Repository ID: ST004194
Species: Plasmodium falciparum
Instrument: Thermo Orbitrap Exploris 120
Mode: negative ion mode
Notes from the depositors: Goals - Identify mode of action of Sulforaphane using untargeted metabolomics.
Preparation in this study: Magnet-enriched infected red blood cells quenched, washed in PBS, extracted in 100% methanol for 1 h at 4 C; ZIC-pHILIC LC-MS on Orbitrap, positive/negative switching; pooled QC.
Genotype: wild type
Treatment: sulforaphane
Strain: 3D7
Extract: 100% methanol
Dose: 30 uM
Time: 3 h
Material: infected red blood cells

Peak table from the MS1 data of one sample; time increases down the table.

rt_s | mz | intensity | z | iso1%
725 | 356.999 | 7.1e5 | 1 | 9
725 | 389.177 | 5.9e5 | - | -
725 | 170.997 | 1.6e5 | - | -
725 | 673.861 | 7.1e4 | - | -
725 | 476.958 | 6.8e4 | - | -
726 | 403.192 | 2.8e5 | 1 | 19
726 | 222.765 | 1.7e5 | - | -
726 | 454.839 | 8.4e4 | - | -
726 | 171.848 | 7.7e4 | - | -
726 | 574.935 | 7.4e4 | - | -
726 | 743.913 | 7.2e4 | - | -
726 | 454.976 | 6.7e4 | - | -
727 | 169.850 | 2.4e5 | - | -
727 | 662.989 | 1.1e5 | - | -
727 | 371.157 | 6.9e4 | - | -
728 | 608.836 | 4.5e5 | - | -
728 | 680.788 | 1.6e5 | - | -
728 | 167.851 | 1.6e5 | - | -
728 | 194.937 | 1.2e5 | - | -
728 | 514.333 | 1.0e5 | - | -
728 | 752.741 | 9.2e4 | - | -
728 | 357.141 | 8.9e4 | - | -
728 | 738.984 | 6.8e4 | - | -
729 | 512.823 | 7.5e5 | - | -
729 | 610.800 | 3.1e5 | - | -
729 | 294.928 | 2.0e5 | - | -
729 | 924.749 | 1.9e5 | - | -
729 | 224.763 | 1.5e5 | - | -
729 | 804.791 | 1.4e5 | - | -
729 | 849.735 | 1.4e5 | - | -
729 | 729.777 | 1.3e5 | - | -
729 | 800.747 | 1.2e5 | - | -
729 | 838.746 | 1.1e5 | - | -
729 | 176.931 | 9.7e4 | - | -
729 | 176.940 | 8.9e4 | - | -
729 | 827.754 | 8.5e4 | - | -
729 | 887.732 | 8.4e4 | - | -
729 | 811.738 | 8.1e4 | - | -
729 | 902.767 | 7.6e4 | - | -
729 | 93.020 | 7.3e4 | - | -
729 | 333.059 | 7.0e4 | - | -
730 | 414.846 | 4.6e5 | - | -
730 | 334.880 | 4.1e5 | - | -
730 | 488.877 | 3.8e5 | - | -
730 | 668.816 | 3.5e5 | - | -
730 | 706.813 | 2.7e5 | - | -
730 | 534.805 | 1.8e5 | - | -
730 | 654.764 | 1.6e5 | - | -
730 | 296.895 | 1.4e5 | - | -
730 | 691.780 | 1.4e5 | - | -
730 | 586.854 | 1.4e5 | - | -
730 | 778.765 | 1.3e5 | - | -
730 | 582.812 | 1.3e5 | - | -
730 | 390.180 | 1.1e5 | - | -
730 | 205.160 | 1.0e5 | - | -
730 | 265.148 | 9.5e4 | - | -
730 | 947.711 | 8.6e4 | - | -
730 | 220.767 | 7.5e4 | - | -
730 | 604.794 | 7.1e4 | - | -
730 | 876.742 | 6.6e4 | - | -
730 | 774.722 | 6.5e4 | - | -
731 | 826.772 | 4.2e5 | - | -
731 | 98.974 | 3.1e5 | - | -
731 | 158.925 | 3.0e5 | - | -
731 | 570.839 | 1.8e5 | - | -
731 | 740.768 | 1.7e5 | - | -
731 | 631.800 | 1.6e5 | - | -
731 | 815.781 | 1.5e5 | - | -
731 | 789.756 | 1.4e5 | - | -
731 | 898.724 | 1.3e5 | - | -
731 | 593.803 | 1.1e5 | - | -
731 | 414.886 | 1.1e5 | - | -
731 | 751.759 | 1.0e5 | - | -
731 | 632.782 | 9.3e4 | - | -
731 | 436.828 | 9.0e4 | - | -
731 | 657.824 | 8.0e4 | - | -
731 | 132.946 | 7.9e4 | - | -
731 | 850.718 | 7.8e4 | - | -
731 | 625.948 | 7.6e4 | - | -
731 | 931.696 | 7.5e4 | - | -
731 | 1022.725 | 7.0e4 | - | -
732 | 174.947 | 5.9e5 | - | -
732 | 679.807 | 5.4e5 | - | -
732 | 254.913 | 4.5e5 | - | -
732 | 619.827 | 3.4e5 | 1 | 17
732 | 717.804 | 3.2e5 | - | -
732 | 777.784 | 2.7e5 | - | -
732 | 837.763 | 2.5e5 | - | -
732 | 642.791 | 2.0e5 | - | -
732 | 886.751 | 1.9e5 | - | -
732 | 178.940 | 1.9e5 | - | -
732 | 766.793 | 1.8e5 | - | -
732 | 236.903 | 1.8e5 | - | -
732 | 875.760 | 1.8e5 | - | -
732 | 125.900 | 1.5e5 | - | -
732 | 909.715 | 1.3e5 | 1 | 61
732 | 1006.711 | 1.2e5 | - | -
732 | 935.740 | 1.2e5 | - | -
732 | 995.719 | 1.2e5 | - | -
732 | 356.861 | 1.1e5 | - | -
